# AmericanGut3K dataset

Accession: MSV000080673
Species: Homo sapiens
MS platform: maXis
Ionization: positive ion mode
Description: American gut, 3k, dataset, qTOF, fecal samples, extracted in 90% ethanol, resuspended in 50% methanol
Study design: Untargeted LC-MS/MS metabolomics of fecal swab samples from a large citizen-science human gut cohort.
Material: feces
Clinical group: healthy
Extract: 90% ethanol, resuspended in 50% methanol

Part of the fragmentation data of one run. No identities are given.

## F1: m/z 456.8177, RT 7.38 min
        mz  rel. int.
=====================
    89.061         39
   123.118          9
   133.082          8
   137.137          9
   155.097         11
   162.914          7
   205.141          6
   224.093          9
   239.234          6
   265.173          8
   283.262        100
   284.267         22
   307.209          6
   307.267          6
   310.301          7
   347.153          6
   376.281          6
   384.358          7

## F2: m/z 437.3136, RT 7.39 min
        mz  rel. int.
=====================
    88.048          7
    89.060         26
    98.986         22
   133.085         34
   135.114          6
   177.112         24
   195.143          7
   239.232          7
   257.182          8
   261.834          8
   283.216         10
   283.263        100
   284.265         20
   319.205          6
   377.263         20
   378.277          7
   397.228         10
   435.312         13

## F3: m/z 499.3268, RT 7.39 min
        mz  rel. int.
=====================
   125.136          5
   131.065          5
   133.089          5
   149.127          5
   151.147          7
   161.130          5
   170.996          7
   177.114          6
   199.021          4
   199.130          8
   261.258          6
   283.269         20
   284.256          6
   378.375          4
   439.749          5
   492.327          6
   496.322          6
   499.325        100

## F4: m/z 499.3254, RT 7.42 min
        mz  rel. int.
=====================
    89.059         15
   102.068          7
   124.082         10
   133.086         11
   146.096          8
   163.148          9
   175.125          8
   252.271          7
   258.196          7
   261.258         11
   279.869          8
   307.261          8
   309.274          8
   346.783          7
   369.147          9
   458.008          8
   497.351         14
   499.325        100

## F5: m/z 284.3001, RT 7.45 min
        mz  rel. int.
=====================
    81.072        100
    93.073         56
   100.084         66
   107.086         81
   111.079         66
   130.124         78
   149.099         88
   156.843        100
   265.212         69
   281.924         81
   282.026         59
   282.316         56

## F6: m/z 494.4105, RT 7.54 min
        mz  rel. int.
=====================
    89.062          5
   283.264        100
   284.268         16
   285.267          3
   297.290          2
   309.130          2
   435.278          2
   477.378          4

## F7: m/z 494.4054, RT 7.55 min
        mz  rel. int.
=====================
   255.238          2
   283.225          3
   283.263        100
   284.268         19
   477.383         10
   494.404          2

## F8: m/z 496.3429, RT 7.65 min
        mz  rel. int.
=====================
    99.079         19
   102.052         16
   116.995         13
   117.096         13
   133.080         42
   155.102         36
   175.130         26
   210.122         15
   254.142         13
   283.262        100
   284.277         12
   297.147         14
   350.247         12
   357.331         16
   443.088         11
   461.298         14
   493.313         13
   494.565         18

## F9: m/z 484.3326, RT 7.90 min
        mz  rel. int.
=====================
    85.106         10
    86.105          7
   177.111         14
   179.177          6
   213.168          7
   267.264          9
   283.175          8
   311.263         22
   311.295        100
   312.298         27
   313.306          8
   315.309          7
   335.196          7
   339.282          7
   364.088          9
   421.234          8
   481.344         14
   482.345         19

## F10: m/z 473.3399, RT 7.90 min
        mz  rel. int.
=====================
    85.104          8
    89.061         53
    95.084          7
   133.085         28
   143.107          8
   171.139          7
   177.111         10
   178.116         10
   194.199          5
   289.090          5
   309.205          6
   311.297        100
   312.296         17
   313.296         10
   324.326          6
   335.300          6
   409.228          7
   471.326         30

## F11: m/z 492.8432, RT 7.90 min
        mz  rel. int.
=====================
    89.061         16
    89.082          3
   131.070          3
   133.085         10
   155.100          4
   157.089          4
   175.099          5
   177.113          5
   178.120          3
   217.187          3
   227.191          3
   311.296        100
   312.297         17
   313.312          5
   375.264          3
   455.047          5
   484.338          3
   491.319          4

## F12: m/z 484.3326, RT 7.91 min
        mz  rel. int.
=====================
    81.032          6
    89.058          7
    95.083         12
    99.117          6
   144.078          6
   166.091         17
   175.098          6
   210.115          8
   232.121          6
   233.171          6
   311.294        100
   312.300         43
   313.300          7
   360.271          6
   421.242          6
   464.398          6
   481.353          6
   482.350         11

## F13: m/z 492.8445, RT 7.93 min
        mz  rel. int.
=====================
    81.071          7
    89.058         13
   102.066          9
   109.103          6
   143.103          5
   173.128          4
   265.155          5
   283.176         11
   311.295        100
   312.297         14
   313.292          6
   355.322          6
   371.292          5
   373.277          9
   432.312          7
   441.268          5
   444.369          7
   490.413          6

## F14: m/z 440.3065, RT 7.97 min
        mz  rel. int.
=====================
    95.082         79
   115.055         47
   165.161         40
   177.094         58
   217.125         42
   261.238         44
   263.164         47
   275.203         37
   311.290        100
   312.305         33
   381.179         75
   405.195         40
   421.311         47
   421.349         53
   437.239         33
   438.338         49
   438.383         32
   438.499         58

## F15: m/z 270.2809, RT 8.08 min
        mz  rel. int.
=====================
    83.088         90
    85.102         50
    98.107        100
   183.117         97
   253.275         73

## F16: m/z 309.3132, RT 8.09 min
        mz  rel. int.
=====================
   130.121         77
   140.961         38
   180.865         50
   266.052         33
   268.994        100
   270.269         63
   291.890         73

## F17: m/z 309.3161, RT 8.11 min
        mz  rel. int.
=====================
    87.045         91
    95.086         50
   107.084         74
   226.877         46
   270.274        100
   271.277         57
   278.003         83

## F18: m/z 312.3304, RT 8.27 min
        mz  rel. int.
=====================
   125.964          6
   139.146          5
   142.120         12
   157.124          6
   163.078          5
   310.312          8
   312.328        100

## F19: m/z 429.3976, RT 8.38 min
        mz  rel. int.
=====================
   109.101        100
   110.108          5
   123.118          9
   127.114         13
   139.110          4
   175.061          3
   193.079          4
   196.977          4
   229.006          4
   230.977          4
   247.007          3
   267.265          9
   268.266          4
   298.099          4
   393.371         16
   427.252          8
   427.302         27
   427.382          4

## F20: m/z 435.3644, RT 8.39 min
        mz  rel. int.
=====================
    98.984        100
   116.995          8
   164.976          7
   165.985         11
   173.005          9
   178.991         11
   180.003          6
   198.986         13
   206.006          8
   210.987          8
   213.006         13
   229.001         12
   232.997          9
   270.811          8
   317.357          8
   345.162          9
   401.333         13
   433.301         24

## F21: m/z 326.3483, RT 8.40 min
        mz  rel. int.
=====================
   100.073         10
   125.060         13
   186.222         23
   210.873          7
   263.840         10
   281.878          8
   282.282          9
   284.294        100
   285.300         23
   286.275         10
   307.302         22
   309.092          8
   309.211          7
   324.342         11

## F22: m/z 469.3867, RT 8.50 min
        mz  rel. int.
=====================
   125.133          4
   146.105          5
   162.907          6
   208.910          6
   215.255          5
   217.147         10
   233.224          5
   239.151         11
   340.814          4
   450.117          6
   466.380          5
   466.536         34
   467.043          8
   467.289          4
   467.334         31
   467.540         27
   467.802          6
   469.391        100

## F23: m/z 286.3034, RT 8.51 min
        mz  rel. int.
=====================
    81.072          2
    83.086          4
    84.078          3
    93.073          3
    98.106          3
   108.094          2
   123.075          2
   266.282          4
   267.296          4
   284.244          5
   284.295        100

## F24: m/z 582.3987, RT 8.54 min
        mz  rel. int.
=====================
    97.099          9
   117.092         23
   123.080          9
   145.095          9
   173.156         10
   177.173          9
   231.117          9
   231.198         13
   311.343         12
   323.322         12
   410.354          9
   437.357         12
   561.492         14
   571.915         17
   574.965          9
   579.932         16
   580.459         15
   582.407        100

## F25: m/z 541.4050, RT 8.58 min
        mz  rel. int.
=====================
    79.053          7
   119.083         10
   157.079          8
   175.128         11
   193.001          7
   203.123          8
   242.290          8
   256.192          7
   280.265          7
   281.100         11
   281.294         14
   282.277          8
   283.280         15
   300.313         15
   362.278          9
   538.307         15
   538.530         11
   541.409        100

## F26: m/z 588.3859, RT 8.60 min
        mz  rel. int.
=====================
    86.063          9
    95.088         16
   115.073          8
   115.113         14
   117.088         13
   137.106         11
   175.132         14
   219.215          9
   227.202         81
   231.068          9
   233.173          8
   255.218         10
   265.168          8
   315.248         10
   585.917          9
   586.047          8
   586.414         14
   588.389        100

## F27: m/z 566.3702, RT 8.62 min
        mz  rel. int.
=====================
    96.043         10
   102.107         13
   117.087         10
   118.059         11
   133.084          9
   176.137         13
   177.116         10
   199.171         21
   206.130         11
   227.201        100
   228.200         21
   273.219          9
   282.279         55
   283.273         23
   299.302         12
   310.313         54
   477.181         10
   547.352         10

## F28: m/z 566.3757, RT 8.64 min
        mz  rel. int.
=====================
    77.062         11
    99.079         26
   109.098         19
   156.105         14
   175.129         15
   176.137         10
   227.202         67
   228.199         20
   281.303         16
   282.282         49
   301.206         14
   310.312         23
   311.296         13
   326.991         15
   353.734         15
   560.183         14
   564.500         14
   566.376        100

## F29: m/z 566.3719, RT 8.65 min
        mz  rel. int.
=====================
    86.061          7
   100.090         10
   117.051          7
   117.089         10
   127.156          9
   135.065          9
   172.140          6
   217.163          7
   226.908          7
   227.202         77
   228.204         10
   282.277         33
   310.271          9
   310.308         50
   329.314          7
   517.880          7
   563.370          8
   566.374        100

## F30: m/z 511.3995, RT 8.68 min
        mz  rel. int.
=====================
    85.029          5
   117.093          6
   173.178          4
   189.096          5
   235.178          5
   241.197          5
   256.266         12
   271.252          4
   284.298          6
   286.308          7
   290.231          5
   423.422          8
   464.925          6
   508.547        100
   509.378          4
   509.548         48
   509.779          6
   511.401         71

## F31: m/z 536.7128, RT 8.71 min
        mz  rel. int.
=====================
    87.044         20
    95.084         10
   117.093         51
   133.085         13
   137.105         17
   166.126         12
   175.129         18
   186.126         22
   227.200         14
   236.841         11
   255.158         15
   262.195         22
   282.276        100
   283.272         14
   283.300         14
   297.086         12
   368.187         11
   509.410         12

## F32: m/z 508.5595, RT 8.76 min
        mz  rel. int.
=====================
   115.078         44
   132.137         40
   141.090         28
   157.017         41
   173.997         40
   174.112         26
   185.134         22
   186.183         26
   227.201         57
   256.272        100
   284.303         40
   311.294         31
   393.176         34
   467.120         34
   471.303         34
   489.427         24
   505.325         25
   506.298         36

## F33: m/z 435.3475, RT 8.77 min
        mz  rel. int.
=====================
    98.985        100
   161.135          5
   168.102          4
   169.034          5
   179.961          4
   180.980          7
   194.991          8
   196.978          6
   197.012         15
   213.006         10
   213.984          5
   214.992          6
   215.983          8
   227.197          4
   229.000         13
   267.089          7
   351.190          4
   433.299         23

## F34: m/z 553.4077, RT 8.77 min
        mz  rel. int.
=====================
    87.046          3
    99.087          3
   117.095          3
   133.083          4
   157.124          3
   171.079          2
   186.123          5
   200.121          3
   225.140          2
   227.203          4
   229.976          2
   296.974          4
   311.292          2
   325.250          2
   445.110          2
   551.346          3
   551.518          3
   553.411        100

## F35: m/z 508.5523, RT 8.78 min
        mz  rel. int.
=====================
   117.093         46
   133.081         64
   151.150         32
   192.190         43
   199.113         31
   239.150         32
   255.248         24
   256.262        100
   262.161         31
   270.317         22
   283.178         25
   299.046         24
   328.211         22
   343.296         22
   381.330         33
   433.839         22
   465.385         24
   493.391         34

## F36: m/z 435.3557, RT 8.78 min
        mz  rel. int.
=====================
    85.098          6
    98.984        100
   113.130          8
   161.057          7
   169.966          8
   194.996         19
   197.011         11
   199.007          8
   213.006         12
   215.019          8
   216.999         12
   229.002          7
   232.005          7
   247.011          7
   267.167         11
   281.105         16
   336.206          9
   433.306         38

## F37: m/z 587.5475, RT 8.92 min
        mz  rel. int.
=====================
   115.077          6
   117.092         11
   118.097          7
   142.130          8
   146.108          7
   188.073          5
   256.948          6
   257.139          6
   263.145          5
   311.225          5
   311.290          5
   331.345          6
   430.376          7
   574.288          5
   584.412          6
   585.466         14
   586.045          9
   587.554        100

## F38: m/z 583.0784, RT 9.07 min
        mz  rel. int.
=====================
    81.030         25
   117.091         39
   175.135         26
   186.121         16
   188.133         14
   215.143         22
   227.198         17
   228.207         16
   244.154         15
   273.189         19
   308.296         12
   409.285         15
   466.319         12
   580.382        100
   580.549         14
   580.906         33
   581.330         16
   581.389         24

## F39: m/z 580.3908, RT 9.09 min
        mz  rel. int.
=====================
   117.092         44
   175.134         11
   186.123         15
   228.142         10
   244.167         12
   254.740         14
   255.225         16
   280.279         11
   282.280         27
   296.262         14
   309.323         14
   310.329         14
   487.334         10
   509.308         11
   563.419         14
   577.485         11
   578.425         13
   580.386        100

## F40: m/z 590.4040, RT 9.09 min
        mz  rel. int.
=====================
    87.048          6
   119.068          5
   233.176          5
   309.328          6
   310.312         27
   311.317          4
   313.772          4
   341.198          4
   445.303          4
   531.243          8
   554.906          5
   557.347          7
   587.389          7
   587.550        100
   588.392          6
   588.551         50
   588.881          5
   590.401          9

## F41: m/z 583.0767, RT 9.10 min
        mz  rel. int.
=====================
    81.033         26
   117.091         33
   133.090         12
   175.137         36
   186.125         30
   225.122         11
   228.819         20
   233.178         14
   244.171         34
   247.841         15
   273.183         16
   282.278         23
   296.254         20
   381.252         11
   580.389         57
   580.549         20
   580.891        100
   581.383         14

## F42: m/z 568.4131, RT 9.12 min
        mz  rel. int.
=====================
   117.092          8
   146.113          2
   175.132          4
   176.137          3
   281.297         15
   282.280         85
   283.282         15
   284.286          4
   299.305         23
   300.309          6
   309.327         13
   310.311        100
   311.316         19
   327.339         15
   328.343          3
   565.567         78
   566.572         41

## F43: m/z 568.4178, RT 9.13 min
        mz  rel. int.
=====================
   108.088          4
   117.090          5
   233.176          5
   281.295         17
   282.278        100
   283.281         18
   284.285          3
   291.210          2
   299.304         16
   300.303          7
   309.326         11
   310.311         84
   311.314         23
   327.337         16
   328.345          4
   565.509          5
   565.566         81
   566.571         34

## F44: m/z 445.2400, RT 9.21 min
        mz  rel. int.
=====================
   126.090          8
   147.115          7
   149.018         10
   197.072          6
   203.107          8
   205.203          8
   209.190          8
   210.186          8
   225.043          8
   259.148          8
   295.181          6
   311.293          6
   325.251         15
   339.239          7
   340.131          7
   399.227         13
   443.336         86
   445.242        100

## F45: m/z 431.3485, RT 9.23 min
        mz  rel. int.
=====================
    85.103          4
    98.984         66
   116.998          5
   137.059          4
   143.090          5
   151.076         10
   165.055          8
   165.093          4
   166.101          4
   167.073         26
   193.130          4
   207.104         10
   221.125          4
   235.130          5
   411.348          4
   429.280         18
   429.430          4
   431.351        100

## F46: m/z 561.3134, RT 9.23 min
        mz  rel. int.
=====================
   124.088         22
   171.137          7
   186.184          5
   227.200          5
   228.207          7
   250.132          5
   264.268          5
   281.036          6
   281.300         12
   282.279         71
   299.308         16
   309.325         10
   310.311        100
   327.332         10
   383.349          5
   457.265         10
   469.312          5
   559.385         54

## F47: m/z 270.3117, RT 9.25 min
        mz  rel. int.
=====================
    81.035         97
    85.105        100
   226.095         78
   235.211         97

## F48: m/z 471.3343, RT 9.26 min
        mz  rel. int.
=====================
   164.154          6
   164.918          6
   248.718          7
   324.102          7
   347.213          5
   400.164          5
   430.996          5
   457.793          5
   468.551          6
   469.310          6
   469.385          6
   471.331        100

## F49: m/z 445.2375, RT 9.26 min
        mz  rel. int.
=====================
   189.088         11
   190.131         12
   221.195          8
   239.143          7
   283.240          6
   285.011         11
   285.135          9
   341.188         10
   381.777          8
   399.237         10
   400.219          8
   401.231          8
   429.097          5
   440.442          5
   443.264          7
   443.295         11
   443.336         44
   445.244        100

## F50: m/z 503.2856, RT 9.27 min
        mz  rel. int.
=====================
   117.089         12
   121.032         10
   127.084         11
   247.172          6
   334.967          7
   336.995          7
   340.176          6
   353.224          9
   400.246          7
   411.262          7
   457.310         11
   470.315          9
   477.094         10
   489.468          7
   501.021         12
   501.332         12
   501.370         13
   503.284        100

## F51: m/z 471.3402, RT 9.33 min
        mz  rel. int.
=====================
   123.117         48
   253.069         76
   273.009         40
   339.269         32
   428.723         58
   451.198        100
   469.311         34

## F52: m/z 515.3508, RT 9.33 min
        mz  rel. int.
=====================
    84.045          6
    95.088          7
   111.115          7
   117.096          8
   133.108          8
   181.954          8
   266.272          8
   281.171          8
   372.879          7
   445.290          8
   453.085          8
   470.565          7
   471.286          7
   472.161          7
   512.493         17
   513.341          8
   513.518          8
   515.353        100

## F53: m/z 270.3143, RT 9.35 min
        mz  rel. int.
=====================
    85.100          5
   270.315        100

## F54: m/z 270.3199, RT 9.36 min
        mz  rel. int.
=====================
   123.120          6
   141.162          7
   148.082         11
   196.088         11
   270.317        100

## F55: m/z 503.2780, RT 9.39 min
        mz  rel. int.
=====================
   307.176          5
   357.191          7
   385.344          4
   420.298          4
   423.225          5
   457.273          9
   488.247          4
   501.337         12
   503.284        100

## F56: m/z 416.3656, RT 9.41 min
        mz  rel. int.
=====================
    95.083          9
   111.108          8
   119.097          9
   120.074         15
   123.081         14
   149.059          9
   150.065         15
   151.076        100
   171.110          9
   175.146         10
   177.082          8
   180.876          9
   244.803         11
   247.167         10
   277.084          9
   311.298         11
   413.337         10
   416.362         49

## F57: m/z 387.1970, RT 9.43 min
        mz  rel. int.
=====================
    85.103          8
    87.045          7
    97.056          5
   109.073          6
   133.085         10
   159.117          7
   185.120          5
   224.063          7
   283.142          8
   295.149          5
   338.358          6
   339.356         10
   341.200         11
   365.174          5
   385.256         30
   385.332         11
   387.199        100

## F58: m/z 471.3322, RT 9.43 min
        mz  rel. int.
=====================
   191.102          5
   284.215          5
   309.230          8
   353.142          8
   363.165          8
   415.253          7
   433.396          5
   469.303          6
   471.332        100

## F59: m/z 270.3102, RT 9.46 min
        mz  rel. int.
=====================
    99.115         77
   169.135        100
   179.035         60

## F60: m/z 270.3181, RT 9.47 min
        mz  rel. int.
=====================
    85.102          6
   145.970          5
   189.116          4
   254.061          4
   270.314        100

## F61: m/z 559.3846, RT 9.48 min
        mz  rel. int.
=====================
    87.046         24
   121.104          7
   124.059          6
   124.086         21
   125.069          6
   145.084          6
   275.019          6
   293.289          8
   300.073          7
   331.184         10
   515.309         10
   516.944          6
   517.325         12
   556.382          9
   556.521         12
   557.306          8
   557.370         10
   559.379        100

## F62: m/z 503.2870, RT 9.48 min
        mz  rel. int.
=====================
   241.109          5
   399.226          8
   445.235          4
   457.264          5
   464.979          4
   487.498          3
   500.288          3
   500.312          4
   501.225          3
   501.291          5
   501.344         15
   503.281        100

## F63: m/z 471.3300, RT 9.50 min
        mz  rel. int.
=====================
   129.092          7
   162.905          9
   212.237         11
   219.127          6
   223.134          7
   259.173          7
   379.249          5
   411.195          7
   419.861          9
   450.302         11
   468.258          9
   468.322          5
   469.352          6
   471.331        100

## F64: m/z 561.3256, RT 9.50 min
        mz  rel. int.
=====================
   124.084         18
   140.046          6
   210.216          5
   222.974          5
   264.265          5
   281.286          7
   282.282         43
   283.273          7
   310.314         20
   327.353          5
   441.273          5
   473.286          6
   515.318          8
   538.852          7
   558.388          6
   559.300          8
   559.379        100
   559.517         11

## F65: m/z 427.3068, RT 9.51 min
        mz  rel. int.
=====================
    90.979          9
   142.133          5
   165.098          7
   167.172          5
   171.143          6
   205.121          5
   299.938          6
   302.849          4
   383.250          4
   383.329          5
   387.007          6
   425.219          4
   425.454          5
   427.304        100

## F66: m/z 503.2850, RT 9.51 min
        mz  rel. int.
=====================
   137.094          6
   197.064          5
   399.233          7
   437.016          5
   457.274         10
   458.282          7
   485.373          5
   501.308         12
   501.371          5
   501.488          9
   503.281        100

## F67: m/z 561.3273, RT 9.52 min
        mz  rel. int.
=====================
   117.094          9
   124.086         22
   137.110          9
   234.786         13
   281.296          9
   282.280         33
   310.312         41
   311.316          8
   428.197          7
   513.236          8
   513.357         13
   515.317         14
   516.317          8
   558.598         14
   559.145         18
   559.383        100
   559.525         33
   561.323         99

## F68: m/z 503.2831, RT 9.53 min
        mz  rel. int.
=====================
    81.031          6
    87.050          7
   131.084          5
   179.053          4
   181.944          4
   291.214          4
   305.297          4
   389.261          4
   411.266          5
   421.344          4
   447.245          6
   457.277         17
   458.266          6
   487.155          5
   500.405          4
   501.326          8
   501.367         13
   503.282        100

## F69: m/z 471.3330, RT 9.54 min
        mz  rel. int.
=====================
   137.059          8
   153.122          9
   205.197          6
   220.127          7
   255.132         12
   283.160          7
   427.297          6
   468.420          7
   468.543          9
   469.319          5
   469.368          7
   471.329        100

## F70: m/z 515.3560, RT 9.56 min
        mz  rel. int.
=====================
   113.136         12
   141.131          6
   175.078          8
   190.895          6
   256.269          6
   307.148          5
   395.875          8
   400.399          7
   417.214          6
   469.310          5
   512.012          8
   512.366          6
   512.438          6
   513.262          6
   513.338          5
   513.385          5
   513.489          5
   515.357        100

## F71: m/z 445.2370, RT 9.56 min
        mz  rel. int.
=====================
   143.854          9
   165.092          6
   262.952          6
   284.031          6
   299.137          7
   324.853          4
   399.237         28
   418.957          7
   442.387          5
   442.818          4
   443.132          4
   443.334         73
   445.241        100

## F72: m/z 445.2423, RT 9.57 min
        mz  rel. int.
=====================
    81.071          4
   155.081          4
   240.163          4
   278.817          3
   307.019          4
   360.021          4
   399.239         16
   400.248          7
   401.250          3
   443.208          3
   443.301         23
   443.335         27
   445.241        100

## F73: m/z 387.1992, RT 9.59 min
        mz  rel. int.
=====================
   123.116          4
   220.868          5
   247.168          6
   338.333          6
   341.203         25
   352.291          6
   385.217          5
   385.260         25
   387.200        100

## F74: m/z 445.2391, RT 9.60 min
        mz  rel. int.
=====================
   125.130         11
   156.074         11
   168.068         11
   183.064         12
   206.131          8
   273.183         10
   341.188          7
   368.246         10
   399.227         43
   401.235          9
   438.011          9
   443.201          9
   443.257          7
   443.330        100
